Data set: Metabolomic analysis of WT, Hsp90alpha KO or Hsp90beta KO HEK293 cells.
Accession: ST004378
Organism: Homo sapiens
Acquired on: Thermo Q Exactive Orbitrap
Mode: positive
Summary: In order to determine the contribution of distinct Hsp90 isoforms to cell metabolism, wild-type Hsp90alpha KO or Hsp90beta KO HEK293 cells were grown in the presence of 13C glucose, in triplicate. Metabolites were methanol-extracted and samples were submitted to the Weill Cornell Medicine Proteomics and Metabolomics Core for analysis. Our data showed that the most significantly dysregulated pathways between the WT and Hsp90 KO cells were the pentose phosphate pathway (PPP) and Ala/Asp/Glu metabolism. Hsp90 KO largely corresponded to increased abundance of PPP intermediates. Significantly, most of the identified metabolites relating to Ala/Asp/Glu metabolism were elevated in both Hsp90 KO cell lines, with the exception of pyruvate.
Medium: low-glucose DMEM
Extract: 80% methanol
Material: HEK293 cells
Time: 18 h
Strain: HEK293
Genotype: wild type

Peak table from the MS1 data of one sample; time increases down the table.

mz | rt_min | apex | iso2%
265.041 | 14.47 | 1.4e5 | -
509.968 | 14.47 | 9.3e4 | -
547.971 | 14.47 | 7.1e4 | -
552.988 | 14.47 | 5.7e4 | -
599.979 | 14.47 | 4.1e4 | -
294.058 | 14.47 | 3.9e4 | -
264.038 | 14.47 | 2.9e4 | -
511.975 | 14.49 | 2.7e5 | 8
508.964 | 14.49 | 1.0e5 | -
305.034 | 14.49 | 8.3e4 | -
604.995 | 14.49 | 4.4e4 | -
120.056 | 14.49 | 3.3e4 | -
568.966 | 14.49 | 3.2e4 | -
340.037 | 14.49 | 2.6e4 | -
506.958 | 14.51 | 3.3e5 | -
343.047 | 14.51 | 8.9e4 | -
587.968 | 14.51 | 2.6e4 | -
264.053 | 14.56 | 6.4e4 | -
533.956 | 14.56 | 5.2e4 | -
144.102 | 14.56 | 4.0e4 | -
445.176 | 14.56 | 3.2e4 | -
130.164 | 14.56 | 2.8e4 | -
528.940 | 14.58 | 6.5e4 | -
246.181 | 14.58 | 6.4e4 | -
130.154 | 14.62 | 2.8e4 | -
490.011 | 14.66 | 3.5e4 | -
501.018 | 14.66 | 3.1e4 | -
505.974 | 14.68 | 2.0e5 | 13
510.990 | 14.68 | 6.0e4 | -
310.008 | 14.68 | 3.9e4 | -
243.026 | 14.68 | 2.6e4 | -
487.001 | 14.71 | 1.1e5 | -
489.008 | 14.73 | 3.4e5 | -
249.046 | 14.73 | 4.3e4 | -
425.140 | 14.75 | 6.0e4 | -
374.061 | 14.75 | 5.1e4 | -
315.025 | 14.75 | 4.3e4 | -
431.160 | 14.77 | 1.2e5 | -
527.956 | 14.77 | 3.1e4 | -
326.002 | 14.81 | 3.1e4 | -
215.016 | 14.83 | 2.7e5 | 24
354.007 | 14.83 | 3.4e4 | -
347.023 | 14.86 | 2.1e5 | -
362.985 | 14.86 | 1.4e5 | -
329.013 | 14.86 | 1.1e5 | -
316.051 | 14.86 | 7.3e4 | 28
322.992 | 14.86 | 4.6e4 | -
365.995 | 14.86 | 4.2e4 | -
344.013 | 14.86 | 3.9e4 | -
236.998 | 14.88 | 2.8e5 | 27
369.005 | 14.88 | 1.9e5 | -
358.029 | 14.88 | 1.0e5 | -
417.144 | 14.88 | 6.1e4 | -
297.056 | 14.88 | 3.6e4 | -
411.124 | 14.88 | 3.1e4 | -
334.974 | 14.88 | 2.8e4 | -
341.003 | 14.90 | 2.8e5 | -
390.987 | 14.90 | 7.9e4 | -
240.925 | 14.90 | 4.3e4 | -
384.967 | 14.90 | 3.9e4 | -
388.057 | 15.01 | 3.4e4 | -
306.075 | 15.03 | 1.0e5 | -
537.092 | 15.05 | 3.2e4 | -
365.085 | 15.07 | 3.1e4 | -
631.079 | 15.07 | 2.8e4 | -
487.213 | 15.09 | 8.8e4 | -
490.118 | 15.09 | 3.9e4 | -
130.164 | 15.09 | 2.9e4 | -
267.071 | 15.11 | 1.2e5 | -
515.111 | 15.11 | 1.1e5 | -
325.160 | 15.11 | 5.7e4 | -
147.108 | 15.13 | 1.4e5 | -
636.097 | 15.13 | 3.1e4 | -
493.128 | 15.16 | 1.7e5 | -
130.081 | 15.16 | 6.8e4 | -
509.090 | 15.16 | 6.1e4 | -
630.097 | 15.16 | 5.1e4 | -
130.105 | 15.16 | 4.1e4 | -
99.092 | 15.16 | 3.4e4 | -
361.121 | 15.16 | 3.4e4 | -
535.111 | 15.16 | 2.8e4 | -
391.195 | 15.16 | 2.7e4 | -
315.200 | 15.16 | 2.6e4 | -
213.160 | 15.16 | 2.6e4 | -
387.030 | 15.18 | 8.6e4 | -
511.155 | 15.18 | 8.1e4 | -
155.081 | 15.18 | 5.2e4 | -
112.076 | 15.18 | 3.8e4 | -
391.184 | 15.18 | 2.9e4 | -
309.165 | 15.18 | 2.7e4 | -
487.108 | 15.20 | 1.0e5 | -
156.113 | 15.20 | 4.8e4 | -
413.165 | 15.20 | 4.0e4 | -
489.172 | 15.20 | 3.9e4 | -
156.138 | 15.20 | 3.4e4 | -
633.213 | 15.20 | 3.1e4 | -
293.218 | 15.22 | 3.3e5 | -
358.200 | 15.22 | 2.5e5 | -
326.238 | 15.22 | 5.2e4 | -
639.234 | 15.22 | 5.2e4 | -
429.142 | 15.22 | 3.0e4 | -
156.077 | 15.24 | 2.6e5 | -
570.207 | 15.24 | 1.0e5 | -
291.113 | 15.24 | 9.6e4 | -
513.130 | 15.24 | 8.7e4 | -
415.153 | 15.24 | 5.1e4 | -
372.035 | 15.24 | 3.7e4 | -
101.107 | 15.24 | 2.9e4 | -
330.178 | 15.24 | 2.6e4 | -
452.198 | 15.26 | 2.3e5 | 11
191.076 | 15.26 | 2.3e5 | -
446.083 | 15.26 | 1.6e5 | -
147.121 | 15.26 | 8.5e4 | -
329.068 | 15.26 | 7.2e4 | -
130.081 | 15.26 | 6.8e4 | -
373.321 | 15.26 | 4.3e4 | -
249.102 | 15.26 | 3.2e4 | -
147.124 | 15.26 | 3.2e4 | -
130.093 | 15.26 | 3.1e4 | -
315.186 | 15.26 | 2.9e4 | -
74.023 | 15.26 | 2.5e4 | -
306.093 | 15.28 | 3.6e5 | -
328.075 | 15.28 | 2.3e5 | -
263.087 | 15.28 | 6.3e4 | -
365.035 | 15.28 | 3.7e4 | -
413.176 | 15.28 | 3.6e4 | -
587.148 | 15.28 | 2.6e4 | -
289.053 | 15.30 | 1.3e5 | -
327.079 | 15.30 | 4.8e4 | -
463.012 | 15.32 | 3.3e4 | -
324.063 | 15.32 | 2.8e4 | -
311.035 | 15.34 | 3.3e4 | -
147.076 | 15.37 | 1.6e5 | -
364.049 | 15.37 | 6.7e4 | -
94.065 | 15.39 | 4.1e4 | -
210.170 | 15.41 | 2.6e4 | -
158.096 | 15.43 | 5.0e4 | -
152.047 | 15.43 | 2.7e4 | -
670.102 | 15.45 | 9.2e4 | -
675.119 | 15.45 | 6.4e4 | -
188.092 | 15.45 | 2.7e4 | -
159.113 | 15.47 | 1.5e5 | -
102.124 | 15.47 | 5.2e4 | -
692.084 | 15.47 | 3.1e4 | -
130.154 | 15.47 | 2.9e4 | -
527.008 | 15.49 | 1.1e5 | -
545.980 | 15.49 | 9.0e4 | 23
529.014 | 15.51 | 3.7e5 | 8
550.997 | 15.51 | 5.5e4 | -
207.159 | 15.51 | 3.6e4 | -
307.059 | 15.51 | 3.4e4 | -
171.102 | 15.51 | 3.1e4 | -
152.056 | 15.51 | 2.7e4 | -
541.024 | 15.51 | 2.7e4 | -
213.148 | 15.51 | 2.5e4 | -
195.123 | 15.54 | 6.5e4 | -
175.103 | 15.56 | 3.8e4 | -
698.109 | 15.58 | 5.9e4 | -
202.122 | 15.58 | 4.7e4 | -
142.086 | 15.58 | 4.6e4 | -
138.102 | 15.58 | 2.8e4 | -
130.097 | 15.60 | 2.3e5 | -
193.143 | 15.60 | 6.6e4 | -
70.065 | 15.60 | 6.1e4 | -
175.134 | 15.60 | 3.8e4 | -
113.071 | 15.62 | 5.0e4 | -
703.125 | 15.62 | 3.9e4 | -
154.086 | 15.62 | 3.7e4 | -
123.092 | 15.62 | 2.8e4 | -
171.095 | 15.64 | 5.9e4 | -
319.119 | 15.64 | 5.9e4 | -
484.053 | 15.64 | 5.8e4 | -
126.066 | 15.64 | 5.4e4 | -
126.091 | 15.64 | 4.0e4 | -
213.075 | 15.64 | 3.7e4 | -
393.041 | 15.64 | 3.4e4 | -
543.117 | 15.64 | 3.3e4 | -
146.117 | 15.64 | 3.0e4 | -
491.171 | 15.64 | 3.0e4 | -
143.118 | 15.64 | 3.0e4 | -
165.066 | 15.64 | 2.7e4 | -
164.120 | 15.64 | 2.7e4 | -
182.092 | 15.64 | 2.6e4 | -
329.159 | 15.64 | 2.5e4 | -
349.230 | 15.66 | 1.8e5 | -
371.212 | 15.66 | 8.8e4 | -
236.113 | 15.66 | 6.3e4 | -
102.124 | 15.66 | 5.3e4 | -
469.190 | 15.66 | 5.0e4 | -
357.074 | 15.66 | 5.0e4 | -
188.128 | 15.66 | 4.3e4 | -
447.207 | 15.66 | 3.2e4 | -
169.086 | 15.66 | 3.1e4 | -
180.074 | 15.66 | 2.8e4 | -
219.083 | 15.68 | 1.7e5 | -
179.090 | 15.68 | 7.2e4 | -
415.036 | 15.68 | 6.2e4 | -
386.206 | 15.68 | 5.9e4 | -
127.098 | 15.68 | 3.5e4 | -
157.108 | 15.68 | 3.5e4 | -
172.133 | 15.68 | 3.3e4 | -
567.166 | 15.68 | 3.1e4 | -
175.113 | 15.70 | 2.2e5 | -
317.059 | 15.70 | 1.7e5 | -
355.085 | 15.70 | 4.9e4 | -
172.169 | 15.70 | 3.6e4 | -
159.096 | 15.70 | 2.8e4 | -
390.348 | 15.70 | 2.7e4 | -
180.102 | 15.70 | 2.7e4 | -
168.123 | 15.72 | 7.4e4 | -
392.129 | 15.72 | 4.5e4 | -
437.018 | 15.72 | 2.8e4 | -
102.091 | 15.75 | 1.5e5 | -
158.037 | 15.75 | 8.0e4 | -
331.002 | 15.75 | 4.8e4 | -
314.113 | 15.75 | 2.7e4 | -
187.096 | 15.75 | 2.6e4 | -
191.164 | 15.77 | 6.1e4 | -
153.102 | 15.77 | 3.2e4 | -
130.164 | 15.77 | 3.0e4 | -
405.009 | 15.79 | 8.8e4 | -
609.104 | 15.79 | 7.0e4 | -
128.107 | 15.79 | 6.9e4 | -
755.152 | 15.79 | 3.6e4 | -
166.107 | 15.79 | 2.9e4 | -
614.059 | 15.79 | 2.9e4 | -
761.172 | 15.79 | 2.6e4 | -
598.067 | 15.81 | 1.7e5 | 13
110.060 | 15.81 | 7.0e4 | -
410.026 | 15.81 | 3.1e4 | -
170.081 | 15.81 | 3.1e4 | -
625.005 | 15.81 | 2.5e4 | -
604.087 | 15.83 | 1.3e5 | 28
603.023 | 15.83 | 6.9e4 | -
427.052 | 15.83 | 2.7e4 | -
147.055 | 15.83 | 2.6e4 | -
422.035 | 15.85 | 6.2e4 | -
609.043 | 15.85 | 5.4e4 | -
603.084 | 15.85 | 4.0e4 | -
160.034 | 15.85 | 2.8e4 | -
378.114 | 15.90 | 4.3e4 | -
189.134 | 15.92 | 1.9e5 | -
218.984 | 15.92 | 4.3e4 | -
186.022 | 15.92 | 4.3e4 | -
141.091 | 15.92 | 2.8e4 | -
272.020 | 15.96 | 1.3e5 | 14
136.089 | 15.96 | 1.2e5 | -
294.001 | 15.98 | 1.1e5 | -
364.098 | 15.98 | 3.4e4 | -
103.125 | 15.98 | 3.4e4 | -
108.057 | 15.98 | 3.3e4 | -
391.978 | 16.00 | 3.9e4 | -
204.032 | 16.00 | 3.3e4 | -
810.137 | 16.00 | 2.9e4 | -
132.077 | 16.02 | 4.6e4 | -
151.096 | 16.07 | 1.6e5 | -
109.084 | 16.07 | 1.2e5 | -
269.976 | 16.07 | 2.5e4 | -
96.044 | 16.13 | 1.3e5 | -
316.961 | 16.13 | 2.7e4 | -
100.112 | 16.18 | 8.2e4 | -
279.005 | 16.18 | 2.9e4 | -
102.131 | 16.20 | 5.6e4 | -
158.922 | 16.22 | 4.1e4 | -
412.894 | 16.22 | 3.0e4 | -
132.077 | 16.24 | 3.8e4 | -
360.883 | 16.24 | 3.6e4 | -
460.836 | 16.26 | 4.0e4 | -
458.847 | 16.29 | 3.8e4 | -
133.076 | 16.31 | 3.0e4 | -
76.076 | 16.33 | 3.7e4 | -
372.009 | 16.33 | 3.5e4 | -
378.028 | 16.33 | 3.3e4 | -
300.891 | 16.35 | 3.0e4 | -
116.143 | 16.40 | 8.3e4 | -
132.077 | 16.42 | 3.9e4 | -
456.858 | 16.44 | 5.1e4 | -
331.944 | 16.44 | 3.0e4 | -
202.144 | 16.44 | 2.7e4 | -
480.069 | 16.46 | 5.5e4 | -
297.916 | 16.46 | 3.0e4 | -
475.052 | 16.48 | 1.5e5 | 10
497.034 | 16.48 | 6.0e4 | -
220.925 | 16.48 | 3.2e4 | -
377.926 | 16.51 | 3.4e4 | -
130.154 | 16.51 | 3.1e4 | -
180.904 | 16.51 | 2.9e4 | -
142.050 | 16.55 | 4.2e4 | -
113.107 | 16.55 | 4.1e4 | -
240.925 | 16.59 | 1.2e5 | -
234.077 | 16.61 | 9.4e4 | -
102.131 | 16.61 | 6.8e4 | -
130.164 | 16.61 | 3.5e4 | -
454.869 | 16.61 | 3.1e4 | -
131.118 | 16.64 | 2.1e5 | -
183.974 | 16.64 | 1.6e5 | -
275.978 | 16.66 | 3.9e4 | -
376.892 | 16.68 | 3.1e4 | -
478.840 | 16.68 | 2.6e4 | -
262.906 | 16.70 | 2.5e5 | -
284.888 | 16.70 | 4.9e4 | -
222.000 | 16.70 | 3.9e4 | -
382.865 | 16.72 | 5.6e4 | -
352.054 | 16.72 | 2.7e4 | -
259.961 | 16.75 | 3.9e4 | -
298.944 | 16.77 | 5.1e4 | -
186.912 | 16.77 | 3.5e4 | -
102.124 | 16.79 | 6.1e4 | -
244.896 | 16.79 | 3.4e4 | -
204.922 | 16.79 | 3.1e4 | -
293.988 | 16.79 | 2.9e4 | -
162.907 | 16.79 | 2.7e4 | -
183.102 | 16.79 | 2.6e4 | -
139.087 | 16.81 | 6.4e4 | -
239.128 | 16.83 | 3.0e4 | -
130.155 | 16.83 | 2.7e4 | -
130.165 | 16.83 | 2.7e4 | -
135.101 | 16.88 | 5.3e4 | -
160.097 | 16.92 | 3.4e4 | -
465.021 | 16.92 | 3.3e4 | -
245.071 | 16.92 | 2.8e4 | -
137.071 | 16.94 | 8.8e4 | -
181.163 | 16.96 | 5.0e4 | -
392.287 | 16.96 | 4.1e4 | -
191.128 | 16.96 | 3.8e4 | -
169.133 | 16.96 | 3.7e4 | -
711.068 | 16.96 | 3.5e4 | -
563.970 | 16.96 | 3.4e4 | -
170.117 | 16.96 | 3.2e4 | -
561.979 | 16.96 | 3.2e4 | -
444.011 | 16.96 | 2.9e4 | -
201.123 | 16.96 | 2.6e4 | -
406.055 | 16.98 | 1.3e5 | -
145.133 | 16.98 | 3.6e4 | -
130.154 | 16.98 | 3.5e4 | -
382.014 | 16.98 | 3.1e4 | -
139.123 | 16.98 | 2.5e4 | -
660.172 | 17.00 | 2.9e5 | 13
276.071 | 17.00 | 1.8e5 | -
428.037 | 17.00 | 7.5e4 | -
709.091 | 17.00 | 6.3e4 | -
667.103 | 17.00 | 5.5e4 | -
807.068 | 17.00 | 4.2e4 | -
73.902 | 17.00 | 4.2e4 | -
986.197 | 17.00 | 4.1e4 | -
326.089 | 17.00 | 4.1e4 | -
410.004 | 17.00 | 3.8e4 | -
169.097 | 17.00 | 3.6e4 | -
425.139 | 17.00 | 3.4e4 | -
174.112 | 17.00 | 3.4e4 | -
187.107 | 17.00 | 3.4e4 | -
459.049 | 17.00 | 3.2e4 | -
240.050 | 17.00 | 3.2e4 | -
765.080 | 17.00 | 3.2e4 | -
535.077 | 17.00 | 3.1e4 | -
171.138 | 17.00 | 3.1e4 | -
385.072 | 17.00 | 2.7e4 | -
687.110 | 17.02 | 2.7e5 | 14
339.103 | 17.02 | 2.1e5 | -
360.032 | 17.02 | 1.7e5 | -
212.055 | 17.02 | 1.2e5 | -
286.055 | 17.02 | 1.1e5 | -
258.061 | 17.02 | 8.5e4 | -
785.086 | 17.02 | 5.7e4 | -
555.146 | 17.02 | 5.3e4 | -
234.133 | 17.02 | 4.4e4 | -
401.050 | 17.02 | 4.3e4 | -
199.169 | 17.02 | 4.0e4 | -
787.062 | 17.02 | 3.8e4 | -
80.518 | 17.02 | 2.8e4 | -
176.034 | 17.02 | 2.8e4 | -
194.045 | 17.04 | 1.8e5 | -
689.085 | 17.04 | 4.7e4 | -
159.157 | 17.04 | 4.5e4 | -
304.248 | 17.04 | 4.5e4 | -
146.154 | 17.04 | 4.4e4 | -
149.023 | 17.04 | 4.0e4 | -
140.107 | 17.04 | 3.9e4 | -
367.134 | 17.04 | 3.9e4 | -
442.023 | 17.04 | 3.4e4 | -
464.018 | 17.07 | 2.6e5 | -
329.005 | 17.07 | 1.5e5 | -
465.993 | 17.07 | 4.3e4 | -
211.096 | 17.07 | 3.9e4 | -
186.112 | 17.07 | 3.6e4 | -
279.159 | 17.07 | 3.5e4 | -
543.984 | 17.07 | 2.9e4 | -
141.102 | 17.07 | 2.8e4 | -
148.097 | 17.07 | 2.6e4 | -
227.060 | 17.09 | 2.5e5 | -
388.022 | 17.09 | 1.6e5 | -
142.123 | 17.09 | 9.9e4 | -
86.060 | 17.09 | 9.9e4 | -
204.045 | 17.09 | 6.4e4 | -
217.107 | 17.09 | 5.5e4 | -
583.976 | 17.09 | 3.5e4 | -
188.176 | 17.11 | 1.4e5 | -
174.160 | 17.11 | 7.9e4 | -
81.053 | 17.11 | 5.8e4 | -
464.004 | 17.11 | 4.7e4 | -
